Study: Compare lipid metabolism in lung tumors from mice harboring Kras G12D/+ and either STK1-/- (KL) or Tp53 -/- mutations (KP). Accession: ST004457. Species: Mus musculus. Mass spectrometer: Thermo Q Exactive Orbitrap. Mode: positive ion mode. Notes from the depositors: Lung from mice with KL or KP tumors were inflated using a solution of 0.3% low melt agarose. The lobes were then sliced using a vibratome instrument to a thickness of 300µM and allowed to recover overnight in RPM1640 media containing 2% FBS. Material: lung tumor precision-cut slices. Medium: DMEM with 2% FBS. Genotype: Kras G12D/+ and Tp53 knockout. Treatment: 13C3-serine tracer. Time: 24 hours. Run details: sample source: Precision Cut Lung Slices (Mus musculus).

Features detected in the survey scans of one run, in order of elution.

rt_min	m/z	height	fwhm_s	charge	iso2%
12.59	1464.175	5.4e6	6	1	-
12.59	1422.126	4.2e6	5	1	36
12.59	1470.090	3.0e6	7	1	-
12.59	821.626	2.6e6	8	1	-
12.59	1496.103	2.1e6	5	1	-
12.59	828.642	1.3e6	5	-	-
12.59	1472.143	1.1e6	8	1	-
12.59	1378.067	8.9e5	3	-	-
12.59	1484.106	8.0e5	5	-	-
12.59	1581.205	7.8e5	13	1	-
12.59	1452.083	6.9e5	3	-	-
12.59	824.771	6.7e5	10	-	-
12.60	1404.081	7.9e6	4	1	48
12.60	561.524	4.2e6	6	1	-
12.60	893.834	3.3e6	13	-	-
12.60	764.677	2.6e6	11	1	-
12.60	1446.088	2.0e6	6	-	-
12.60	1426.066	1.3e6	5	1	-
12.60	759.610	1.2e6	7	-	-
12.60	764.523	1.2e6	7	-	-
12.60	1521.111	1.2e6	20	-	-
12.60	1476.137	1.1e6	7	-	-
12.60	1470.132	1.0e6	11	-	-
12.60	887.637	8.1e5	13	-	-
12.60	906.822	7.1e5	5	-	-
12.61	798.656	2.8e6	7	-	-
12.61	1436.105	2.1e6	4	1	37
12.61	616.502	1.2e6	13	-	-
12.61	802.575	9.1e5	9	-	-
12.61	598.541	7.2e5	18	-	-
12.62	924.803	2.4e6	21	-	-
12.62	974.818	2.1e6	20	1	-
12.62	1490.190	1.5e6	6	1	-
12.62	870.623	1.1e6	21	-	-
12.62	661.613	1.0e6	6	-	-
12.62	570.509	9.2e5	7	-	-
12.62	535.473	9.0e5	7	-	-
12.62	694.599	6.9e5	5	-	-
12.63	540.504	6.9e6	5	1	-
12.63	953.828	6.9e6	21	1	33
12.63	1454.097	5.0e6	5	1	56
12.63	575.541	4.2e6	5	1	-
12.63	894.837	2.2e6	13	-	-
12.63	1472.101	2.1e6	8	-	-
12.63	597.488	1.8e6	6	-	-
12.63	1446.130	1.4e6	7	-	-
12.63	1497.152	1.3e6	6	-	-
12.63	814.556	7.4e5	8	-	-
12.64	797.653	7.0e6	5	-	-
12.64	906.792	5.2e6	14	1	27
12.64	952.824	3.3e6	21	-	-
12.64	1448.142	1.9e6	7	1	44
12.64	1407.096	1.3e6	6	1	-
12.64	1428.079	1.1e6	7	-	-
12.64	1313.869	9.9e5	7	1	-
12.64	1471.136	9.0e5	3	-	-
12.64	692.523	8.9e5	12	-	-
12.64	799.660	8.6e5	8	-	-
12.65	1466.187	3.0e6	7	1	25
12.65	947.790	2.6e6	19	-	-
12.65	689.515	2.1e6	5	-	-
12.65	748.641	1.6e6	5	1	-
12.65	1191.811	9.3e5	6	1	-
12.65	840.575	8.3e5	12	-	-
12.65	895.759	7.5e5	11	-	-
12.65	738.625	1.7e6	5	1	-
12.65	1473.107	1.6e6	7	-	-
12.65	1325.868	1.0e6	9	-	-
12.65	1364.992	8.8e5	2	-	-
12.65	815.556	7.3e5	13	-	-
12.66	756.635	6.5e6	6	1	27
12.66	807.573	2.3e6	16	-	-
12.66	1478.097	1.9e6	6	1	-
12.66	925.806	1.6e6	12	-	-
12.66	554.551	8.0e5	5	-	-
12.67	1342.929	5.2e6	4	1	54
12.67	685.436	2.5e6	5	1	-
12.67	591.499	2.4e6	13	1	-
12.67	607.392	2.0e6	5	1	-
12.67	1522.118	1.5e6	10	-	-
12.67	722.502	1.2e6	4	-	-
12.67	690.518	1.2e6	2	-	-
12.67	844.606	1.1e6	26	-	-
12.67	809.743	1.0e6	10	-	-
12.67	723.511	9.8e5	4	-	-
12.67	894.755	9.7e5	11	-	-
12.67	956.838	7.3e5	13	-	-
12.68	862.633	6.8e6	14	1	22
12.68	848.617	3.8e6	5	1	-
12.68	835.669	1.5e6	4	-	-
12.68	846.638	1.3e6	5	1	-
12.68	1474.114	1.2e6	8	1	-
12.68	1325.903	8.8e5	4	1	-
12.68	837.548	7.6e5	15	-	-
12.69	779.568	3.8e6	3	-	-
12.69	798.542	3.5e6	5	1	-
12.69	1108.774	2.5e6	5	1	32
12.69	563.540	1.7e6	6	1	-
12.69	1546.122	1.6e6	6	1	46
12.69	1339.884	1.5e6	6	1	-
12.69	1588.171	1.3e6	5	1	-
12.69	629.551	1.2e6	7	1	-
12.69	788.544	1.1e6	14	-	-
12.69	1544.109	1.0e6	7	-	-
12.69	1543.224	1.0e6	4	-	-
12.69	1562.153	7.4e5	8	1	-
12.69	576.572	7.3e5	6	-	-
12.69	981.870	6.5e5	14	-	-
12.70	781.620	1.9e6	5	-	-
12.70	1552.112	1.9e6	4	1	61
12.70	808.739	1.4e6	18	-	-
12.70	524.541	1.4e6	5	-	-
12.70	1564.167	1.2e6	12	1	-
12.70	1228.999	1.1e6	3	1	-
12.70	644.526	9.3e5	5	-	-
12.70	613.556	9.3e5	4	-	-
12.70	624.237	8.9e5	5	-	-
12.70	1326.871	7.9e5	6	-	-
12.71	647.504	1.8e6	6	-	-
12.71	836.672	8.5e5	6	-	-
12.72	665.514	5.3e6	6	1	-
12.72	615.499	2.8e6	12	-	-
12.72	687.496	1.8e6	5	-	-
12.72	1522.234	9.1e5	4	-	-
12.72	767.632	9.0e5	6	-	-
12.72	598.492	7.6e5	4	-	-
12.72	1533.162	7.3e5	5	-	-
12.72	1508.201	4.6e6	5	1	39
12.72	1574.212	3.6e6	5	1	-
12.72	1523.124	1.3e6	10	-	-
12.73	1538.154	3.5e6	5	1	-
12.73	1580.201	1.2e6	4	-	-
12.73	1573.199	1.2e6	5	-	-
12.73	816.588	1.1e6	9	1	-
12.73	648.507	1.0e6	5	-	-
12.73	1529.170	9.0e5	5	-	-
12.73	1520.162	8.3e5	5	-	-
12.73	1544.162	6.6e5	7	-	-
12.74	1556.202	4.6e6	5	1	-
12.74	1497.168	4.1e6	5	1	33
12.74	1481.173	3.9e6	7	1	-
12.74	1528.113	2.6e6	7	1	90
12.74	1582.217	1.6e6	11	1	-
12.74	1548.191	1.4e6	7	1	-
12.74	936.751	1.2e6	10	-	-
12.74	1521.233	1.2e6	4	-	-
12.74	612.544	1.1e6	5	-	-
12.74	1465.140	1.1e6	7	1	-
12.74	579.535	9.2e5	7	-	-
12.75	824.617	7.4e6	8	1	-
12.75	1134.789	2.8e6	5	1	31
12.75	800.558	2.4e6	7	-	-
12.75	802.623	1.8e6	7	-	-
12.75	781.583	1.1e6	3	-	-
12.75	823.666	7.7e5	5	-	-
12.75	736.613	6.7e5	4	-	-
12.76	788.663	2.2e6	5	-	-
12.76	1536.136	7.5e5	8	-	-
12.77	785.587	6.8e6	8	-	-
12.77	1496.163	3.5e6	7	-	-
12.77	611.540	2.6e6	5	-	-
12.77	803.578	1.0e6	7	-	-
12.78	1504.113	7.0e6	5	1	58
12.78	774.541	6.9e6	6	1	-
12.78	1491.158	2.0e6	4	1	-
12.78	687.629	1.0e6	6	-	-
12.78	792.648	9.1e5	7	-	-
12.78	793.703	7.8e5	4	-	-
12.79	790.609	2.2e6	4	-	-
12.79	1600.227	1.4e6	10	1	58
12.79	801.561	1.2e6	6	-	-
12.79	839.554	7.4e5	19	-	-
12.79	809.743	6.7e5	5	-	-
12.79	641.514	7.6e6	5	1	12
12.79	541.483	3.8e6	5	1	-
12.79	820.587	3.0e6	6	1	27
12.79	1480.115	2.0e6	5	1	70
12.79	802.575	1.7e6	7	-	-
12.79	1534.215	1.4e6	7	1	44
12.79	851.711	9.9e5	18	-	-
12.79	620.525	8.7e5	4	-	-
12.79	1494.187	7.7e5	4	1	-
12.79	587.540	7.5e5	6	-	-
12.80	563.465	3.5e6	4	1	-
12.80	623.504	3.3e6	6	1	-
12.80	1507.128	2.5e6	6	1	-
12.80	791.614	2.4e6	4	-	-
12.80	663.496	1.5e6	4	1	-
12.80	1547.246	1.2e6	12	1	55
12.80	580.594	8.2e5	5	-	-
12.81	782.651	2.9e6	6	1	26
12.81	716.596	1.6e6	7	-	-
12.81	980.865	7.5e5	7	-	-
12.82	1540.167	3.1e6	11	1	-
12.82	1517.169	2.5e6	9	1	-
12.82	1499.126	2.4e6	5	-	-
12.82	882.755	2.1e6	8	-	-
12.82	596.525	1.5e6	5	-	-
12.82	561.488	1.2e6	4	-	-
12.82	877.796	1.1e6	9	-	-
12.82	598.604	9.0e5	4	-	-
12.83	925.726	1.4e6	7	1	-
12.83	639.496	1.2e6	5	1	-
12.83	874.786	9.9e5	15	-	-
12.83	520.473	7.5e5	2	-	-
12.84	599.504	7.1e6	6	1	-
12.84	697.366	3.8e6	5	1	-
12.84	799.630	2.6e6	4	-	-
12.84	807.635	1.9e6	6	1	-
12.84	1483.130	7.5e5	6	1	-
12.84	717.599	6.7e5	4	-	-
12.85	1550.212	7.9e6	6	1	49
12.85	617.514	6.3e6	6	1	11
12.85	1500.135	3.0e6	5	1	48
12.85	735.609	2.9e6	8	-	-
12.85	1498.123	2.4e6	5	-	-
12.85	850.631	1.4e6	17	1	-
12.85	613.556	1.4e6	5	1	-
12.85	1508.163	1.1e6	4	1	-
12.85	1474.120	1.0e6	7	1	78
12.85	1003.844	7.3e5	7	-	-
12.85	1519.186	7.1e5	7	-	-
12.86	605.551	5.8e6	8	1	9
12.86	1584.236	2.9e6	4	1	46
12.86	1560.232	2.8e6	7	-	-
12.86	1542.185	2.8e6	6	1	52
12.86	1524.137	1.5e6	5	1	-
12.86	1506.185	1.4e6	9	-	-
12.86	1566.184	1.2e6	7	1	68
12.86	883.758	1.1e6	22	-	-
12.86	1598.212	8.8e5	5	1	-
12.86	1492.132	3.4e6	4	1	62
12.86	1522.178	2.8e6	13	1	-
12.86	593.570	1.0e6	7	-	-
12.87	1534.178	4.6e6	5	1	58
12.87	1573.264	3.2e6	7	1	-
12.87	826.573	1.0e6	9	-	-
12.87	515.413	7.0e5	5	-	-
12.88	1507.189	1.7e6	5	-	-
12.88	1561.236	1.6e6	8	1	-
12.88	1554.227	9.9e5	5	-	-
12.88	760.658	9.1e5	5	-	-
12.88	1607.287	8.9e5	3	-	-
12.89	1565.235	2.1e6	7	-	-
12.89	1585.194	1.3e6	6	-	-
12.89	1546.235	1.0e6	8	-	-
12.89	646.613	8.8e5	6	-	-
12.89	736.612	8.6e5	5	-	-
12.89	1596.316	6.8e5	5	1	-
12.90	1557.233	3.9e6	5	-	-
12.90	592.566	2.8e6	6	-	-
12.90	1626.242	2.5e6	6	1	-
12.90	574.556	2.4e6	6	1	-
12.90	1649.295	1.6e6	6	-	-
12.90	770.560	1.2e6	13	-	-
12.90	628.603	1.1e6	6	-	-
12.90	1542.146	9.6e5	4	1	99
12.90	1110.788	9.5e5	6	1	90
12.91	708.557	4.5e6	9	1	15
12.91	790.655	4.5e6	6	1	33
12.91	716.559	4.2e6	8	1	-
12.91	1564.226	1.2e6	6	-	-
12.91	805.681	1.2e6	6	-	-
12.91	655.566	1.2e6	7	1	-
12.91	758.651	1.1e6	6	1	-
12.91	1567.243	8.2e5	7	-	-
12.92	769.622	6.1e6	8	1	11
12.92	1575.271	1.7e6	7	-	-
12.92	1607.244	1.7e6	4	1	68
12.92	818.567	1.2e6	7	1	-
12.92	1531.251	8.0e5	4	1	-
12.93	1622.331	7.2e6	5	1	66
12.93	802.678	1.8e6	6	1	-
12.93	758.606	1.6e6	9	1	-
12.93	1650.298	1.4e6	6	1	-
12.93	1357.914	1.3e6	3	-	-
12.93	1584.192	1.2e6	5	-	-
12.93	860.614	1.2e6	11	1	-
12.93	1356.912	8.3e5	5	-	-
12.93	1590.238	7.9e5	6	-	-
12.93	1339.884	5.4e6	9	-	-
12.93	946.720	4.5e6	5	1	20
12.93	1566.240	1.2e6	7	-	-
12.93	724.564	9.3e5	6	-	-
12.93	1321.874	7.0e5	5	-	-
12.94	1563.222	1.2e6	9	-	-
12.94	1529.237	1.0e6	5	1	-
12.95	849.626	1.6e6	6	-	-
12.95	1136.804	1.3e6	7	-	-
12.95	1545.232	1.1e6	6	-	-
12.95	784.667	7.6e5	7	-	-
12.95	1625.294	6.8e5	9	-	-
12.96	587.534	8.3e5	7	-	-
12.96	980.866	7.8e5	21	-	-
12.96	704.579	6.7e5	7	-	-
12.97	567.499	6.2e6	7	-	-
12.97	1340.887	4.2e6	7	1	-
12.97	827.636	1.1e6	9	-	-
12.97	622.541	1.0e6	17	-	-
12.97	783.636	7.6e5	5	-	-
12.97	605.455	7.4e5	5	-	-
12.97	632.525	7.0e5	5	-	-
12.98	1020.802	2.1e6	20	-	-
12.98	666.640	1.7e6	6	1	-
12.98	820.585	1.6e6	6	1	-
12.98	1137.807	1.1e6	7	1	-
12.98	1361.866	1.1e6	10	-	-
12.98	742.611	8.5e5	7	-	-
12.98	577.520	8.5e5	21	-	-
12.98	1122.788	7.1e5	5	-	-
13.00	972.736	7.1e6	6	1	31
13.00	589.481	6.8e6	7	1	-
13.00	586.532	6.1e6	7	-	-
13.00	862.633	5.8e6	7	1	-
13.00	618.582	4.3e6	6	1	-
13.00	600.572	3.8e6	6	1	-
13.00	568.502	2.7e6	7	-	-
13.00	954.724	1.6e6	4	1	-
13.00	770.651	9.5e5	16	1	-
13.00	828.692	7.7e6	5	1	17
13.00	826.632	1.9e6	6	-	-
13.00	1021.806	1.6e6	11	-	-
13.01	760.622	2.2e6	8	1	-
13.01	790.576	1.4e6	8	1	-
13.01	924.784	1.1e6	10	-	-
13.01	810.638	7.5e5	7	-	-
13.01	981.870	6.9e5	9	-	-
13.01	668.533	6.8e5	6	-	-
13.02	912.803	5.2e6	20	1	-
13.02	616.530	4.8e6	5	1	-
13.02	811.607	4.4e6	11	-	-
13.02	915.812	3.7e6	19	-	-
13.02	846.622	3.3e6	23	-	-
13.02	973.796	2.2e6	14	-	-
13.02	696.614	1.6e6	6	1	-
13.02	980.844	1.3e6	18	-	-
13.02	743.578	8.9e5	15	-	-
13.02	678.603	8.2e5	5	-	-
13.02	590.515	7.6e5	6	-	-
13.02	520.473	7.5e5	3	-	-
13.02	947.748	6.9e5	18	-	-
13.03	679.470	2.1e6	6	-	-
13.03	788.545	1.3e6	19	-	-
13.03	531.463	1.1e6	15	-	-
13.03	612.593	9.1e5	7	-	-
13.03	756.702	8.0e5	8	-	-
13.03	818.590	7.4e5	4	-	-
13.04	941.700	1.6e6	15	1	-
13.04	873.641	1.0e6	27	-	-
13.04	796.666	9.4e5	12	-	-
13.04	815.554	9.1e5	21	-	-
13.04	962.793	8.2e5	10	-	-
13.04	844.606	7.3e5	9	-	-
13.04	852.714	6.9e5	6	-	-
13.05	864.708	3.1e6	12	1	-
13.05	914.664	2.3e6	6	1	-
13.05	562.556	1.8e6	5	1	-
13.05	580.567	1.5e6	6	1	-
13.05	978.839	1.4e6	22	-	-
13.05	793.571	1.1e6	24	-	-
13.05	699.606	8.4e5	8	1	-
13.05	981.849	7.7e5	13	-	-
13.05	810.656	7.1e5	9	-	-
13.06	925.726	6.1e6	14	1	-
13.06	956.865	3.2e6	23	-	-
13.06	1000.834	2.5e6	24	-	-
13.06	837.619	2.5e6	7	-	-
13.06	888.649	2.3e6	7	1	-
13.06	696.657	2.3e6	19	-	-
13.06	916.816	2.0e6	17	1	-
13.06	846.601	1.5e6	4	1	-
13.06	836.544	1.5e6	24	1	-
13.07	813.548	2.3e6	25	-	-
13.07	866.715	7.4e5	9	-	-
13.08	836.615	4.3e6	10	-	-
13.08	976.834	4.3e6	22	1	-
13.08	839.691	3.5e6	9	-	-
13.08	847.625	2.0e6	21	-	-
13.08	1001.837	1.8e6	24	-	-
13.08	872.638	1.7e6	24	-	-
13.08	875.711	1.1e6	16	-	-
13.08	789.548	7.7e5	35	-	-
13.08	868.724	6.9e5	3	-	-
13.09	979.843	2.2e6	21	-	-
13.09	962.818	7.1e5	23	-	-
13.10	758.222	7.0e6	5	1	45
13.10	756.592	4.4e6	7	1	-
13.10	656.474	1.2e6	4	-	-
13.10	878.685	9.7e5	5	-	-
13.10	839.555	8.7e5	40	-	-
13.10	722.739	6.6e5	7	-	-
13.11	798.638	6.7e6	11	1	11
13.11	848.653	1.9e6	15	1	-
13.11	914.809	1.6e6	20	-	-
13.11	764.523	6.9e5	21	-	-
13.12	756.553	1.8e6	19	-	-
13.12	646.541	6.9e5	15	-	-
13.12	886.630	6.7e5	8	-	-
13.13	810.683	4.6e6	6	-	-
13.13	655.470	2.5e6	6	-	-
